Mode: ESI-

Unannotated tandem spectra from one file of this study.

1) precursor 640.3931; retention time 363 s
main peaks [above 10% of base peak] at m/z 640.393.

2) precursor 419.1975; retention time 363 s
main peaks [above 10% of base peak] at m/z 323.116 350.127 419.198.

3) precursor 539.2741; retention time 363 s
other peaks [below 10%] at m/z 478.284 539.274.
main peaks [above 10% of base peak] at m/z 476.278 477.282.

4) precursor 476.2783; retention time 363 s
main peaks [above 10% of base peak] at m/z 476.278.

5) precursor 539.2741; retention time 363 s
main peaks [above 10% of base peak] at m/z 202.079 279.233 285.041 476.278.

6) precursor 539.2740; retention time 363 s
main peaks [above 10% of base peak] at m/z 202.079 279.233 476.278 495.355.

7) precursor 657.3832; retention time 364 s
main peaks [above 10% of base peak] at m/z 656.380 657.383.

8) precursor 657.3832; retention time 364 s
main peaks [above 10% of base peak] at m/z 202.079 594.388 621.407.

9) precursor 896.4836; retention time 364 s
main peaks [above 10% of base peak] at m/z 896.483.

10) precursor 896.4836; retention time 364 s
other peaks [below 10%] at m/z 279.232 307.121 420.200 476.278.
main peaks [above 10% of base peak] at m/z 172.028 173.035 323.116 333.124 350.126 419.197.

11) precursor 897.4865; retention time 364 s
main peaks [above 10% of base peak] at m/z 172.028 202.079 279.233 323.117 324.120 333.125 350.127 419.198 420.201 476.279.

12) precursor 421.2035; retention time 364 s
other peaks [below 10%] at m/z 421.203.
main peaks [above 10% of base peak] at m/z 419.198.

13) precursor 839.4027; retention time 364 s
main peaks [above 10% of base peak] at m/z 839.403.

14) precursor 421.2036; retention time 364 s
other peaks [below 10%] at m/z 202.079 309.107 324.119 335.132 351.130.
main peaks [above 10% of base peak] at m/z 325.122 352.133 421.203.

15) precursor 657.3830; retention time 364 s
main peaks [above 10% of base peak] at m/z 202.079 476.278 594.388 657.384.

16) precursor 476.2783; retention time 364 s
main peaks [above 10% of base peak] at m/z 279.233 476.278.

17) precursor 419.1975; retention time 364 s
main peaks [above 10% of base peak] at m/z 419.198.

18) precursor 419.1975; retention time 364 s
other peaks [below 10%] at m/z 147.033 188.059 307.121.
main peaks [above 10% of base peak] at m/z 172.028 173.036 202.079 323.117 333.126 350.127 419.198.

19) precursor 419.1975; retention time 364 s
main peaks [above 10% of base peak] at m/z 323.117 351.111 419.198.

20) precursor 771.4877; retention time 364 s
main peaks [above 10% of base peak] at m/z 771.488.

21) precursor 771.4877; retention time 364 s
main peaks [above 10% of base peak] at m/z 681.456.

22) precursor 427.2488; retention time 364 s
main peaks [above 10% of base peak] at m/z 427.250.

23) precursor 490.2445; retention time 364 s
main peaks [above 10% of base peak] at m/z 490.244.

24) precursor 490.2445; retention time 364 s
main peaks [above 10% of base peak] at m/z 61.988 279.233 427.249.

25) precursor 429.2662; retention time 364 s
other peaks [below 10%] at m/z 202.079 208.074.
main peaks [above 10% of base peak] at m/z 429.261.

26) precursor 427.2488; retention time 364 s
main peaks [above 10% of base peak] at m/z 427.249.

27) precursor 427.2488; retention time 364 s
other peaks [below 10%] at m/z 202.079.
main peaks [above 10% of base peak] at m/z 427.249.

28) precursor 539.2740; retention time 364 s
main peaks [above 10% of base peak] at m/z 202.079 279.233 476.279.

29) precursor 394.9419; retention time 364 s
main peaks [above 10% of base peak] at m/z 394.942.

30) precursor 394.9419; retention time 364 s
other peaks [below 10%] at m/z 239.035 267.030.
main peaks [above 10% of base peak] at m/z 126.905 394.942.

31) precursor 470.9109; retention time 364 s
main peaks [above 10% of base peak] at m/z 470.911.

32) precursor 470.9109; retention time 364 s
main peaks [above 10% of base peak] at m/z 434.935 470.911.

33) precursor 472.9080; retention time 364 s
main peaks [above 10% of base peak] at m/z 436.932 472.909.

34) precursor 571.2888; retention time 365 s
main peaks [above 10% of base peak] at m/z 571.289.

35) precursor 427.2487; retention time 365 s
other peaks [below 10%] at m/z 202.079.
main peaks [above 10% of base peak] at m/z 427.249.

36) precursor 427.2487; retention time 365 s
main peaks [above 10% of base peak] at m/z 427.249.

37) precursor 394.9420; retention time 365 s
other peaks [below 10%] at m/z 202.079 267.030.
main peaks [above 10% of base peak] at m/z 126.905 394.942.

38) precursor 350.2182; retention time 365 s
other peaks [below 10%] at m/z 287.223.
main peaks [above 10% of base peak] at m/z 61.988 202.079 323.117.

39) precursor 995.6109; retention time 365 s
main peaks [above 10% of base peak] at m/z 995.611.

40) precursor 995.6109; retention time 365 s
other peaks [below 10%] at m/z 477.282.
main peaks [above 10% of base peak] at m/z 279.233 476.279 995.613.

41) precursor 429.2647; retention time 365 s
main peaks [above 10% of base peak] at m/z 429.265.

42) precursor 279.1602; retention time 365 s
main peaks [above 10% of base peak] at m/z 279.160.

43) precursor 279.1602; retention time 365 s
main peaks [above 10% of base peak] at m/z 235.170 279.161.

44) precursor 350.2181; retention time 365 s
other peaks [below 10%] at m/z 289.229.
main peaks [above 10% of base peak] at m/z 287.223 288.226 350.218.

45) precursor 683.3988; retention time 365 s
other peaks [below 10%] at m/z 75.934 202.079.
main peaks [above 10% of base peak] at m/z 620.403 683.398.

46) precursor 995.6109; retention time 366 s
other peaks [below 10%] at m/z 196.038 202.079 280.236 477.282.
main peaks [above 10% of base peak] at m/z 279.233 476.278 995.611.

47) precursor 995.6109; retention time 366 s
other peaks [below 10%] at m/z 196.038 477.282.
main peaks [above 10% of base peak] at m/z 279.233 476.279 995.612.

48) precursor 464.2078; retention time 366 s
main peaks [above 10% of base peak] at m/z 464.208.

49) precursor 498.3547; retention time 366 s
main peaks [above 10% of base peak] at m/z 498.355.

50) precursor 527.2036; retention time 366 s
main peaks [above 10% of base peak] at m/z 527.204.

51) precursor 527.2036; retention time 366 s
other peaks [below 10%] at m/z 202.079 464.207.
main peaks [above 10% of base peak] at m/z 61.988.

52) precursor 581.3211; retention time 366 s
other peaks [below 10%] at m/z 202.079 279.233 504.310.
main peaks [above 10% of base peak] at m/z 61.989 581.322.

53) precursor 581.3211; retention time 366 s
other peaks [below 10%] at m/z 202.079 504.310.
main peaks [above 10% of base peak] at m/z 61.988 581.321.

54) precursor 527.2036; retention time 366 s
other peaks [below 10%] at m/z 202.079 527.201.
main peaks [above 10% of base peak] at m/z 61.988 464.208.

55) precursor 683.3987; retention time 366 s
main peaks [above 10% of base peak] at m/z 202.079 620.403 683.397.

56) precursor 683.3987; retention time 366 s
main peaks [above 10% of base peak] at m/z 683.399.

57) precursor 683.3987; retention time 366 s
main peaks [above 10% of base peak] at m/z 175.028 176.035.

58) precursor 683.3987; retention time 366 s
main peaks [above 10% of base peak] at m/z 202.079 620.403.

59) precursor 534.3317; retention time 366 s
main peaks [above 10% of base peak] at m/z 534.332.

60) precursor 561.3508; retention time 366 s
main peaks [above 10% of base peak] at m/z 561.351.
